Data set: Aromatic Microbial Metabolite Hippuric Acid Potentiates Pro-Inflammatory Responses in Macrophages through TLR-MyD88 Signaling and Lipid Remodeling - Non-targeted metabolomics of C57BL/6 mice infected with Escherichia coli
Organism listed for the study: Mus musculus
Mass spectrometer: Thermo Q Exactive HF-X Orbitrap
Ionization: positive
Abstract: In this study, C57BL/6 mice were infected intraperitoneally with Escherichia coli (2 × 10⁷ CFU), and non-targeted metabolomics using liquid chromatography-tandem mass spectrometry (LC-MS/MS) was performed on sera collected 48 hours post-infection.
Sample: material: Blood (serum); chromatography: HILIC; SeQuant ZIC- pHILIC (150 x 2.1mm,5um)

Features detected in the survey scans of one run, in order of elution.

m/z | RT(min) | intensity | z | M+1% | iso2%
53.023 | 2.02 | 1.5e6 | - | - | -
53.024 | 2.02 | 1.1e6 | - | - | -
213.095 | 2.02 | 8.6e5 | - | - | -
213.093 | 2.02 | 4.7e5 | - | - | -
85.076 | 2.02 | 4.3e5 | - | - | -
125.108 | 2.02 | 3.6e5 | - | - | -
87.056 | 2.02 | 3.5e5 | - | - | -
101.071 | 2.02 | 3.4e5 | - | - | -
382.201 | 2.02 | 2.5e5 | - | - | -
100.040 | 2.02 | 2.1e5 | - | - | -
72.081 | 2.02 | 1.8e5 | - | - | -
178.059 | 2.02 | 1.7e5 | - | - | -
156.981 | 2.02 | 1.3e5 | - | - | -
59.061 | 2.04 | 1.8e6 | - | - | -
326.379 | 2.04 | 6.0e5 | - | - | -
156.991 | 2.04 | 2.5e5 | - | - | -
129.066 | 2.04 | 2.5e5 | - | - | -
142.111 | 2.04 | 2.1e5 | - | - | -
333.170 | 2.04 | 1.8e5 | - | - | -
122.081 | 2.06 | 4.7e6 | - | - | -
61.040 | 2.06 | 2.6e6 | - | - | -
212.102 | 2.06 | 1.0e6 | - | - | -
102.066 | 2.06 | 5.7e5 | - | - | -
154.073 | 2.06 | 2.8e5 | - | - | -
85.051 | 2.06 | 2.4e5 | - | - | -
126.103 | 2.06 | 2.3e5 | - | - | -
110.060 | 2.06 | 1.8e5 | - | - | -
171.126 | 2.06 | 1.7e5 | - | - | -
187.133 | 2.06 | 1.4e5 | - | - | -
238.156 | 2.06 | 1.3e5 | - | - | -
205.123 | 2.06 | 1.1e5 | - | - | -
250.052 | 2.08 | 7.4e5 | - | - | -
225.132 | 2.08 | 4.5e5 | - | - | -
236.073 | 2.08 | 2.5e5 | - | - | -
212.114 | 2.08 | 2.2e5 | - | - | -
212.083 | 2.08 | 2.1e5 | - | - | -
212.111 | 2.08 | 2.0e5 | - | - | -
174.085 | 2.08 | 1.6e5 | - | - | -
182.191 | 2.08 | 1.6e5 | - | - | -
138.113 | 2.08 | 1.3e5 | - | - | -
